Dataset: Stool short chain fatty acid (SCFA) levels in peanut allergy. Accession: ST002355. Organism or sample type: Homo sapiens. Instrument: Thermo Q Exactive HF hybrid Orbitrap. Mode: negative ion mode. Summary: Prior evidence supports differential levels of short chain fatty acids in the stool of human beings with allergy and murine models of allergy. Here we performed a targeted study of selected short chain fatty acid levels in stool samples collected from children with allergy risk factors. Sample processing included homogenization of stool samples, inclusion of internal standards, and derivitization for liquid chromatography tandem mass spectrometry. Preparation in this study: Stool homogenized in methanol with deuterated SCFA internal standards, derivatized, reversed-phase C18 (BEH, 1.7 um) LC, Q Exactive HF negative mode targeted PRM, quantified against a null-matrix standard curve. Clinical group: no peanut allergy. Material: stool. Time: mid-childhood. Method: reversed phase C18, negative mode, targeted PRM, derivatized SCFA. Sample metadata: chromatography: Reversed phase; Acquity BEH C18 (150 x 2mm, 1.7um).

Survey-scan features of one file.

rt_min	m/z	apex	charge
7.29	214.1448	1.6e4	-
7.29	182.0647	1.2e4	-
7.29	232.9870	6.2e3	-
7.29	290.8740	5.9e3	-
7.29	192.9325	5.4e3	-
7.30	239.0151	7.1e3	-
7.30	219.8627	5.3e3	-
7.30	323.9389	7.0e3	-
7.30	392.8705	6.3e3	-
7.30	366.9649	5.9e3	-
7.30	297.1536	5.7e3	-
7.30	289.8909	5.6e3	-
7.30	226.9006	5.2e3	-
7.31	312.0845	8.2e3	-
7.31	381.0755	7.9e3	-
7.31	204.9368	7.0e3	-
7.31	278.9716	6.9e3	-
7.31	354.8965	5.6e3	-
7.31	350.1114	1.7e4	-
7.31	411.0017	1.6e4	-
7.31	174.9156	1.4e4	-
7.31	199.8992	1.1e4	-
7.31	235.8638	9.1e3	-
7.31	180.8124	8.6e3	-
7.31	346.0051	7.5e3	-
7.31	180.9307	6.8e3	-
7.32	215.0098	2.6e4	-
7.32	302.0401	2.3e4	-
7.32	267.0763	2.1e4	-
7.32	478.9892	2.1e4	-
7.32	365.9754	1.8e4	-
7.32	390.9441	1.2e4	-
7.32	201.9322	9.9e3	-
7.32	321.9432	9.7e3	-
7.32	235.0494	9.3e3	-
7.32	348.0032	8.4e3	-
7.32	443.8320	7.2e3	-
7.32	351.9015	7.2e3	-
7.32	343.8943	6.7e3	-
7.32	214.9486	5.9e3	-
7.32	377.8447	5.6e3	-
7.32	301.0312	5.6e3	-
7.32	364.9674	2.8e4	-
7.32	375.8443	1.4e4	-
7.32	179.0458	1.3e4	-
7.32	267.8485	8.1e3	-
7.32	402.0541	6.7e3	-
7.32	464.8795	5.9e3	-
7.32	159.8932	5.4e3	-
7.33	363.9780	2.2e4	-
7.33	400.9728	1.4e4	-
7.33	392.9413	8.5e3	-
7.33	244.9399	7.4e3	-
7.34	323.9388	6.4e3	-
7.34	256.9375	5.5e3	-
7.34	296.0213	1.4e4	-
7.34	323.0405	8.2e3	-
7.34	185.0064	7.9e3	-
7.34	366.9314	6.7e3	-
7.34	286.9128	7.9e3	-
7.34	334.8813	5.8e3	-
7.34	249.9052	5.1e3	-
7.35	292.9095	1.4e4	-
7.35	199.8992	1.2e4	-
7.35	203.1479	1.8e4	-
7.35	209.9189	5.5e3	-
7.36	483.2107	1.3e4	-
7.36	456.1919	9.6e3	-
7.36	154.0139	8.2e3	-
7.36	355.8561	8.2e3	-
7.36	156.8946	7.4e3	-
7.36	207.8773	7.1e3	-
7.36	294.9154	5.3e3	-
7.36	167.0708	5.5e3	-
7.37	174.9143	2.4e4	-
7.37	235.8618	1.5e4	-
7.37	180.9294	1.2e4	-
7.37	205.0117	9.7e3	-
7.37	376.9046	9.2e3	-
7.37	183.9127	5.8e3	-
7.37	256.9375	6.4e3	-
7.37	237.9563	5.8e3	-
7.38	410.1383	1.2e4	-
7.38	363.1512	1.1e4	-
7.38	162.9819	6.0e3	-
7.38	340.0229	7.1e3	-
7.38	168.9055	6.4e3	-
7.39	273.9238	9.5e3	-
7.39	393.0361	7.9e3	-
7.39	219.8627	5.4e3	-
7.40	265.8904	1.6e4	-
7.40	279.0741	1.0e4	-
7.40	339.9121	9.2e3	-
7.40	233.0683	2.1e4	-
7.40	364.1328	1.5e4	-
7.40	214.9486	5.1e3	-
7.42	174.9967	2.2e4	-
7.42	235.9907	1.4e4	-
7.42	181.0160	1.1e4	-
7.42	207.9845	6.4e3	-
7.42	243.0110	6.0e3	-
7.42	365.8899	8.6e3	-
7.42	160.8921	5.8e3	-
7.43	369.8615	1.2e4	-
7.43	356.1220	9.2e3	-
7.43	199.0974	7.3e3	-
7.43	363.8765	5.4e3	-
7.43	293.1262	3.4e4	-
7.43	196.9437	6.1e3	-
7.43	377.8445	5.2e3	-
7.44	482.8784	5.4e3	-
7.44	193.9319	5.6e3	-
7.45	174.9144	2.3e4	-
7.45	489.8721	6.3e3	-
7.45	328.1172	1.2e4	-
7.45	339.9115	8.7e3	-
7.45	300.9325	5.1e3	-
7.46	220.9129	5.6e3	-
7.46	235.9626	5.2e3	-
7.46	348.8599	5.2e3	-
7.46	178.0254	2.9e4	-
7.46	215.0098	2.1e4	-
7.46	294.8857	1.1e4	-
7.46	211.0553	8.3e3	-
7.46	317.8928	5.4e3	-
7.46	424.8191	9.9e3	-
7.46	169.0865	5.6e3	-
7.47	361.0752	7.7e3	-
7.47	166.0139	7.7e3	-
7.47	388.0942	1.4e4	-
7.47	199.8991	1.3e4	-
7.47	189.0166	5.9e3	-
7.47	435.8950	5.5e3	-
7.47	231.9557	5.5e3	-
7.48	182.9211	3.2e4	-
7.48	293.8854	1.7e4	-
7.48	389.1803	1.0e4	-
7.48	324.1208	6.4e3	-
7.48	492.8068	6.0e3	-
7.48	186.9337	5.2e3	-
7.48	411.8557	5.2e3	-
7.48	351.1318	1.0e4	-
7.48	294.9854	8.5e3	-
7.48	194.9665	6.1e3	-
7.49	222.9618	9.4e3	-
7.49	180.8125	7.5e3	-
7.49	154.9276	6.4e3	-
7.50	196.9466	1.0e4	-
7.50	254.9419	5.8e3	-
7.50	384.8633	5.6e3	-
7.51	151.0118	5.2e3	-
7.51	363.0778	9.2e3	-
7.51	243.0111	6.4e3	-
7.51	199.0586	5.8e3	-
7.51	290.9497	5.2e3	-
7.52	151.0394	6.0e3	-
7.52	295.9059	5.5e3	-
7.52	174.9967	2.3e4	-
7.52	228.9942	2.0e4	-
7.52	235.9907	1.4e4	-
7.52	168.0021	1.2e4	-
7.52	339.9110	7.7e3	-
7.52	322.1958	7.3e3	-
7.52	276.9227	6.7e3	-
7.52	168.9056	6.2e3	-
7.52	207.9844	6.2e3	-
7.52	210.9298	5.8e3	-
7.52	204.0413	5.2e3	-
7.53	181.0160	1.1e4	-
7.53	179.0345	9.9e3	-
7.53	384.8758	5.4e3	-
7.53	318.9528	5.3e3	-
7.53	286.0839	2.4e4	-
7.54	191.1075	7.9e3	-
7.54	198.9224	6.6e3	-
7.54	294.9856	9.2e3	-
7.55	207.9759	6.8e3	-
7.55	323.9388	6.3e3	-
7.55	420.8422	3.0e4	-
7.55	284.9325	5.9e3	-
7.55	294.9154	5.3e3	-
7.55	209.9189	5.2e3	-
7.55	237.9078	5.2e3	-
7.55	203.1479	2.2e4	-
7.55	445.1236	7.3e3	-
7.55	369.9225	5.2e3	-
7.56	196.0249	6.9e3	-
7.56	199.0586	6.0e3	-
7.57	174.9141	2.2e4	-
7.57	235.8613	1.4e4	-
7.57	182.9210	2.3e4	1
7.57	227.9669	5.4e3	-
7.58	208.0363	7.6e3	-
7.58	469.9140	6.0e3	-
7.58	356.9248	5.1e3	-
7.58	427.1844	2.1e4	1
7.58	199.8992	9.5e3	-
7.58	400.1654	8.2e3	-
7.58	432.1762	5.5e3	-
7.59	215.0098	3.0e4	-
